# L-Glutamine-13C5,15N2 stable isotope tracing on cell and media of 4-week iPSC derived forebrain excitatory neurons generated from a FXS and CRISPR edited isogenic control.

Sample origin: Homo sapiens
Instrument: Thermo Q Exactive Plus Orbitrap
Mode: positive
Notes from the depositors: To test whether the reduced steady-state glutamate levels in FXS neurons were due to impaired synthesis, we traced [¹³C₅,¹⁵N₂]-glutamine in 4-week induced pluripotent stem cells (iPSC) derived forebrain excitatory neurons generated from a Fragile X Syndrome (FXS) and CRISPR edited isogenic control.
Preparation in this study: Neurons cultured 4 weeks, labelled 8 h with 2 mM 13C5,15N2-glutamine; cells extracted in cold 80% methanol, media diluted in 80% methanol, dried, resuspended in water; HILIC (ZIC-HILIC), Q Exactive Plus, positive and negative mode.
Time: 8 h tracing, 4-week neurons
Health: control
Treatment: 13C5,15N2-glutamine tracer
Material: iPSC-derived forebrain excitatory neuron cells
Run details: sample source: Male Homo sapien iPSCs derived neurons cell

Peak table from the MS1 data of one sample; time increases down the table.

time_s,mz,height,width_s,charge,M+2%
598,111.094,6.2e4,29,-,-
599,493.201,8.4e5,17,1,-
599,295.150,7.3e5,17,1,-
599,273.144,5.9e5,13,1,-
599,189.123,3.6e5,11,-,-
599,292.139,1.6e5,13,-,-
599,353.155,1.4e5,13,-,-
599,252.119,1.2e5,14,-,-
599,317.132,1.2e5,11,-,-
599,457.203,1.1e5,9,-,-
599,354.133,9.4e4,13,-,-
599,409.186,9.0e4,16,-,-
599,343.089,7.1e4,16,-,-
599,274.129,7.0e4,11,-,-
599,170.129,6.3e4,14,-,-
599,213.094,5.4e4,13,-,-
599,126.075,5.2e4,10,-,-
599,200.165,5.0e4,26,-,-
600,520.254,6.5e5,13,-,-
600,130.098,6.3e5,7,-,-
600,639.307,3.2e5,9,1,-
600,268.111,2.9e5,26,-,-
600,124.041,1.8e5,16,-,-
600,413.139,1.7e5,11,-,-
600,661.288,1.6e5,9,-,-
600,137.082,1.4e5,135,-,-
600,256.118,1.2e5,13,-,-
600,211.106,1.2e5,14,-,-
600,121.076,1.0e5,69,-,-
600,683.269,9.4e4,13,-,-
600,271.114,9.2e4,9,-,-
600,246.134,9.1e4,19,-,-
600,106.053,8.5e4,135,-,-
600,153.114,8.3e4,30,-,-
600,186.124,8.1e4,53,-,-
600,265.082,6.4e4,14,-,-
600,77.291,5.6e4,9,-,-
600,234.134,5.0e4,16,-,-
602,347.121,6.2e5,13,1,-
602,123.069,1.4e5,17,-,-
602,530.274,1.1e5,14,-,-
602,129.139,8.3e4,39,-,-
602,168.102,7.0e4,22,-,-
603,369.103,1.5e5,16,-,-
603,542.235,1.1e5,12,-,-
603,113.030,1.0e5,29,-,-
603,293.161,7.5e4,10,-,-
605,353.129,7.7e5,20,-,-
605,353.117,1.9e5,16,-,-
605,331.136,1.0e5,16,-,-
605,74.475,7.3e4,20,-,-
605,157.074,6.3e4,41,-,-
605,164.107,6.3e4,39,-,-
605,271.143,4.4e4,36,-,-
606,122.067,9.0e4,10,-,-
606,83.050,7.3e4,27,-,-
606,135.092,7.2e4,27,-,-
606,96.056,5.5e4,20,-,-
606,89.060,4.9e4,28,-,-
608,113.071,4.3e5,126,-,-
608,107.061,1.8e5,75,-,-
608,137.107,1.1e5,38,-,-
608,260.072,8.4e4,29,-,-
608,168.113,5.5e4,106,-,-
608,195.113,5.4e4,84,-,-
608,114.104,5.1e4,10,-,-
608,142.098,4.0e4,12,-,-
609,366.109,5.6e4,16,-,-
609,122.076,5.3e4,10,-,-
611,427.095,2.6e5,13,-,-
611,449.077,1.2e5,12,-,-
611,113.091,9.4e4,27,-,-
611,381.079,8.0e4,20,-,-
611,150.103,6.7e4,30,-,-
611,339.090,6.5e4,16,-,-
611,195.161,6.2e4,14,-,-
611,121.084,5.7e4,36,-,-
611,182.118,5.1e4,20,-,-
611,178.098,4.3e4,13,-,-
612,169.097,2.0e5,253,-,-
612,192.102,7.1e4,51,-,-
612,160.181,6.6e4,65,-,-
612,291.640,5.4e4,36,-,-
613,146.165,3.0e5,49,-,-
613,395.177,9.1e4,13,-,-
613,191.180,6.3e4,35,-,-
613,108.056,5.4e4,41,-,-
613,147.055,5.1e4,22,-,-
615,464.129,4.7e5,13,1,-
615,185.184,4.6e4,17,-,-
615,178.108,4.0e4,12,-,-
615,365.207,3.9e4,13,-,-
616,295.094,4.4e5,13,1,-
616,487.205,1.7e5,14,-,-
616,313.104,1.1e5,12,-,-
616,486.112,7.9e4,14,-,-
616,181.031,7.2e4,28,-,-
616,154.123,6.2e4,33,-,-
616,163.087,5.4e4,10,-,-
616,117.139,4.7e4,30,-,-
